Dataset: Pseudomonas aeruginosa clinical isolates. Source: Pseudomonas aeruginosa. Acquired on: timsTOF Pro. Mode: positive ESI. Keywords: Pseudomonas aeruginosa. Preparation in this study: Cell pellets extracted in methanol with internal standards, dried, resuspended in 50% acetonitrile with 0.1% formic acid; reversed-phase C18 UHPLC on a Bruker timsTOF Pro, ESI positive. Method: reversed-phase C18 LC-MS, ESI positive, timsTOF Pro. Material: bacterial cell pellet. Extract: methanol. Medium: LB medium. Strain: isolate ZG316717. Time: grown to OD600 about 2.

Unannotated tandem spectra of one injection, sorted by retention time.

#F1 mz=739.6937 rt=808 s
strong (>30%): 72.080 296.332 313.358
medium (5-30%): 70.064 86.096 188.046 229.156 297.335 314.361
weak (<5%): 45.033 83.083 85.099 101.070 143.083 162.060 273.138 280.083 298.354 301.131 305.137 634.320 647.730

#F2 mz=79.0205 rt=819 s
strong (>30%): 63.997 79.021
medium (5-30%): 46.993 61.009 62.018 62.989 65.000
weak (<5%): 45.985 46.982 47.188 48.974

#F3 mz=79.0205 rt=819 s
strong (>30%): 61.010 63.997 79.021
medium (5-30%): 46.997 49.376 49.987 54.984 55.955 62.019 62.990 65.000 65.478
weak (<5%): 49.102

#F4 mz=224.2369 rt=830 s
strong (>30%): 224.236
medium (5-30%): 55.054 60.949 67.932 69.069 70.066 72.079 90.974 95.086 144.024 166.072 207.043
weak (<5%): 166.960

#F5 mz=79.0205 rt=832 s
strong (>30%): 63.997 79.021
medium (5-30%): 62.990
weak (<5%): 46.994 60.973 61.011 62.018 63.502 67.991

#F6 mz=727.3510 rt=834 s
strong (>30%): 70.064 211.144 261.078 374.160
medium (5-30%): 109.100 116.070 136.075 183.150 184.156 187.060 189.041 212.150 233.082 235.057 262.083 289.072 322.344 326.205 327.210 402.152 403.151 499.223

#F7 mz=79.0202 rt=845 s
strong (>30%): 63.997 79.020
medium (5-30%): 48.973 59.976 61.008 62.018 62.989
weak (<5%): 64.967

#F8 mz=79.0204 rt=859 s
strong (>30%): 63.998 79.020
medium (5-30%): 46.996 58.988 61.009 62.989 72.990

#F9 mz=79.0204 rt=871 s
strong (>30%): 63.997 79.020
medium (5-30%): 46.995 48.974 61.009
weak (<5%): 47.458 62.017 63.543

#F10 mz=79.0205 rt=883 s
strong (>30%): 63.997 79.020
medium (5-30%): 46.994 55.981 61.010 62.018 64.973
weak (<5%): 64.627 67.677

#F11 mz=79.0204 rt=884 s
strong (>30%): 63.997 79.021
medium (5-30%): 61.009 62.990 73.980 77.037
weak (<5%): 62.018 62.852

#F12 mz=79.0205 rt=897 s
strong (>30%): 63.998 79.022
medium (5-30%): 46.993 48.973 62.989 64.966 64.975
weak (<5%): 64.413

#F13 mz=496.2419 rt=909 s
strong (>30%): 124.938 496.242
medium (5-30%): 73.062 83.084 162.020 164.959 167.979 185.987 209.116 258.891 259.913 306.159 359.209 408.162 435.188 464.764 484.767
weak (<5%): 434.976

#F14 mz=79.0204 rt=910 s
strong (>30%): 63.997 79.021
medium (5-30%): 46.994 48.972 61.010 62.988 64.969

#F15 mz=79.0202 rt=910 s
strong (>30%): 63.997 79.019
medium (5-30%): 46.996 48.975 62.990 68.982

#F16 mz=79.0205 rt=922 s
strong (>30%): 63.997 79.021
medium (5-30%): 61.011 62.019 65.480 67.993 71.489
weak (<5%): 54.495 62.988

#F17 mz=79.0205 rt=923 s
strong (>30%): 63.997 79.021
medium (5-30%): 46.995 48.974 53.038 60.480 62.018 64.641 64.968 65.000
weak (<5%): 46.960

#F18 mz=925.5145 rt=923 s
strong (>30%): 474.257 475.257
medium (5-30%): 121.104 137.129 145.998 194.990 218.932 242.923 425.215 427.779 431.214 435.184 474.228 555.128 585.305 676.346 700.129
weak (<5%): 244.129 340.161 622.159 697.789 831.288

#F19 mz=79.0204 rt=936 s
strong (>30%): 63.997
medium (5-30%): 46.994 48.973 61.010 62.989 64.969 65.479 79.021

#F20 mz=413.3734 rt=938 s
strong (>30%): 413.374
medium (5-30%): 72.079 80.946 84.042 98.062 120.081 125.063 172.097 175.032 197.086 232.055 296.327 297.328 305.886 395.358

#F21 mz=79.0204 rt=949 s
strong (>30%): 63.997 79.020
medium (5-30%): 48.974 50.970 62.018 62.990 64.975 77.038
weak (<5%): 45.985 46.086 59.963 61.011 65.572

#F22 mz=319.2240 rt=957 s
strong (>30%): 319.223
medium (5-30%): 57.068 109.965 142.938 156.952 159.069 173.128 186.053 242.282 242.737 245.210 302.207 304.112

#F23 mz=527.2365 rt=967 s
strong (>30%): 198.975 527.236
medium (5-30%): 69.071 124.076 124.937 133.088 136.063 137.059 140.924 145.928 159.059 163.151 202.912 218.960 223.204 240.886 243.119 305.016 396.906 403.027 433.982 465.123

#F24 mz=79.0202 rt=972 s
strong (>30%): 63.997
medium (5-30%): 61.009 62.018 62.989 79.022

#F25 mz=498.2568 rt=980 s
strong (>30%): 90.977 124.938 167.981 498.254
medium (5-30%): 142.948 164.923 173.109 185.986 224.942 247.212 248.034 307.247 313.025 341.066 345.290 437.199 455.209 468.743

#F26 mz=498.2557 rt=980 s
strong (>30%): 124.937 167.981 185.990 498.254
medium (5-30%): 67.053 69.073 83.084 121.062 121.100 124.999 133.086 174.059 195.078 207.174 256.942 301.206 437.205 454.327 455.210 487.351
weak (<5%): 156.959 242.010

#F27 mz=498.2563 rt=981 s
strong (>30%): 498.255
medium (5-30%): 57.068 79.021 95.089 121.014 124.939 136.062 142.948 167.979 176.991 184.074 184.872 185.990 451.864
weak (<5%): 146.062 147.119 156.954 168.986 226.952 260.022 455.217 456.213

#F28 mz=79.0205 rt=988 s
strong (>30%): 61.011 63.997
medium (5-30%): 46.996 61.438 62.018 62.989

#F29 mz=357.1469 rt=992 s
strong (>30%): 357.146
medium (5-30%): 63.014 73.089 90.976 108.089 118.922 140.002 145.103 156.955 223.157 260.128 316.161 346.794

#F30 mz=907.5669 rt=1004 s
strong (>30%): 57.069 62.059 313.273 314.275 454.293
medium (5-30%): 69.069 85.103 95.087 96.091 98.984 98.994 206.130 216.064 315.276 393.235 394.241 436.282 437.290 455.297 498.254 728.306 817.551

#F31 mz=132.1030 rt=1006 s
strong (>30%): 86.095
medium (5-30%): 62.928 69.070 73.069
weak (<5%): 55.017

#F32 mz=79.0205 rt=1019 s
strong (>30%): 63.997 79.020
medium (5-30%): 46.995

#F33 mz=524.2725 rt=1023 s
strong (>30%): 124.938 463.219 524.273
medium (5-30%): 62.980 81.069 167.981 178.020 186.003 223.977 247.096 298.215 464.222 468.204
weak (<5%): 95.087 155.086 464.508 465.234

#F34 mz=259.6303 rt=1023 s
strong (>30%): 118.920 136.932
medium (5-30%): 56.964 79.052 91.054 102.927 146.060 147.066 154.942 175.062 176.067 176.964 188.075 189.074 200.107
weak (<5%): 55.053 57.069 77.039 104.049 114.092 122.915 161.962

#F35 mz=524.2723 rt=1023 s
strong (>30%): 463.220 524.272
medium (5-30%): 82.025 120.049 124.937 142.946 167.979 174.132 337.141 355.079 464.228
weak (<5%): 125.833 143.017 178.098 462.369 465.224 465.305 468.214 479.182 498.153

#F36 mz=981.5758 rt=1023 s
strong (>30%): 502.290
medium (5-30%): 120.968 195.005 339.291 459.250 503.294
weak (<5%): 55.056 56.057 57.033 69.070 83.083 93.070 109.102 124.941 161.133 164.023 176.989 192.957 276.958 460.242 504.294 524.266

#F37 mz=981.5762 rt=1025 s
strong (>30%): 459.247 502.289
medium (5-30%): 339.289 441.236 460.250 503.292
weak (<5%): 120.966 379.281 442.238 461.249 504.296 981.578

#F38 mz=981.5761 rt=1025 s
strong (>30%): 459.247 502.290
medium (5-30%): 441.239 460.251 461.253 503.292
weak (<5%): 145.999 164.008 195.004 339.290 340.297 379.279 442.241 504.300 981.572

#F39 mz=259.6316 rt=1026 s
strong (>30%): 118.921 136.931
medium (5-30%): 56.965 77.037 102.927 104.050 115.057 146.061 154.941 172.958 175.063 176.071
weak (<5%): 54.986 66.046 120.936 121.102 122.911 133.051 138.924 147.072 158.109 174.945

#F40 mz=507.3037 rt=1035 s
strong (>30%): 507.304
medium (5-30%): 45.032 85.100 89.060 104.037 127.039 159.040 165.071 175.034 228.173 288.970 336.072 343.714 351.077 371.161 372.172 505.460
weak (<5%): 245.099 304.995

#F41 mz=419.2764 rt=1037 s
strong (>30%): 80.947 419.276
medium (5-30%): 84.016 85.099 121.067 138.090 149.134 192.077 194.115 216.925
weak (<5%): 85.921 284.901 293.133

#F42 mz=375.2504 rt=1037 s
strong (>30%): 375.248
medium (5-30%): 80.949 123.098 128.957 134.019 137.134 156.093 165.088 210.894 259.860 297.085 317.173

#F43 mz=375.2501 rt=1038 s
strong (>30%): 375.252
medium (5-30%): 77.004 123.075 172.133 275.988 289.212 335.193

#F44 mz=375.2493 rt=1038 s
strong (>30%): 375.249
medium (5-30%): 55.058 69.057 109.102 126.100 134.099 136.923 137.095 155.107 167.082 174.129 188.114 198.127 216.099 230.949 261.072
weak (<5%): 285.139

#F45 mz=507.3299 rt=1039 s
strong (>30%): 507.327
medium (5-30%): 83.010 87.042 89.062 112.049 128.955 267.917
weak (<5%): 137.133 164.919 169.027 189.105 216.092 271.149 303.161 371.163 429.304 444.229

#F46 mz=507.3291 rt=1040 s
strong (>30%): 507.329
medium (5-30%): 69.068 71.084 83.011 105.070 142.059 171.063 371.159 429.314
weak (<5%): 59.050 68.022 107.966 127.037 136.931 161.022 175.964 187.137 243.120 381.185 443.808 456.796

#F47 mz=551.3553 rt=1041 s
strong (>30%): 551.354
medium (5-30%): 82.943 98.032 102.068 111.041 127.036 144.039 171.090 179.178 229.155 239.081 290.918 518.247 549.303
weak (<5%): 107.085 136.064 246.962 279.123 287.143 300.124 481.192 534.391

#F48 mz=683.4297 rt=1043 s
strong (>30%): 683.433
medium (5-30%): 90.976 111.042 112.046 127.041 129.043 155.066 155.082 170.019 171.960 193.106 215.091 303.072 511.410 577.214 597.323 621.104 627.361 653.387
weak (<5%): 194.113 331.180 335.125

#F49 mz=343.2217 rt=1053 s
strong (>30%): 343.222
medium (5-30%): 67.052 69.067 85.102 122.093 153.065 163.148 169.132 173.084 198.127 255.152 302.284
weak (<5%): 296.331

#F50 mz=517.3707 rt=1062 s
strong (>30%): 517.370
medium (5-30%): 136.061 177.106
weak (<5%): 97.038 102.951 111.119 114.037 127.053 137.064 169.077 190.101 220.924 220.938 237.945 287.153 298.243 300.885 337.956 368.351 396.906 452.000 513.308

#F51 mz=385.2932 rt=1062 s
strong (>30%): 385.292
medium (5-30%): 55.054 85.101 99.118 109.104 174.974 192.953 309.257
weak (<5%): 217.104

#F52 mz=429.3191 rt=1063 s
strong (>30%): 429.318
medium (5-30%): 64.976 72.082 90.977 101.073 102.039 109.044 113.027 120.049 148.041 165.112 270.130 366.301
weak (<5%): 101.949 157.101 166.056 205.083 210.108 224.876 226.951 291.153 371.166

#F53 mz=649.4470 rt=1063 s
strong (>30%): 649.447
medium (5-30%): 70.063 90.976 95.086 110.075 155.108 158.962 170.091 176.068 184.987 291.089 375.283 450.817 491.377 509.423 596.291 602.328 627.998
weak (<5%): 183.151 311.120 382.830 407.819

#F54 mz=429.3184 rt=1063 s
strong (>30%): 429.318
medium (5-30%): 61.010 71.068 82.944 90.976 102.036 120.051 148.045 158.964 166.053 171.145 194.112 375.696
weak (<5%): 89.040 90.041 94.027 199.068 201.102 224.942 235.032 264.203 331.223

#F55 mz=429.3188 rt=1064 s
strong (>30%): 429.319
medium (5-30%): 56.049 88.038 102.042 148.040 158.967 240.268
weak (<5%): 74.029 81.019 90.976 101.066 140.070 156.951 166.054 224.989 227.844 256.197 331.059 371.160 374.195 387.177

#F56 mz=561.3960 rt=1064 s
strong (>30%): 561.393
medium (5-30%): 70.066 90.976 145.061 156.067 166.125 175.040 397.205 425.223 434.208 493.181
weak (<5%): 350.860 404.150 494.031

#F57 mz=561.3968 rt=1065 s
strong (>30%): 561.396
medium (5-30%): 90.978 96.921 139.115 288.917 351.186
weak (<5%): 189.197 294.216 318.207 331.149 345.237 357.111 452.185 545.314

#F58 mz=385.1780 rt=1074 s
strong (>30%): 385.177
medium (5-30%): 61.010 82.946 86.096 136.927 156.961 158.076 228.996 239.232 266.213 271.900
weak (<5%): 181.950 307.120 366.342

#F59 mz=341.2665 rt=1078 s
strong (>30%): 341.267
medium (5-30%): 55.054 67.054 72.080 73.034 91.054 116.069 123.117 137.061 146.060 169.069 171.008 171.103 204.958 210.057

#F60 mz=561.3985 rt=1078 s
strong (>30%): 561.396
medium (5-30%): 90.063 95.087 148.961 167.071 167.106 290.915 364.296
weak (<5%): 163.015 194.117 226.953 340.369 359.216 385.815 386.183 401.215 445.408 515.337
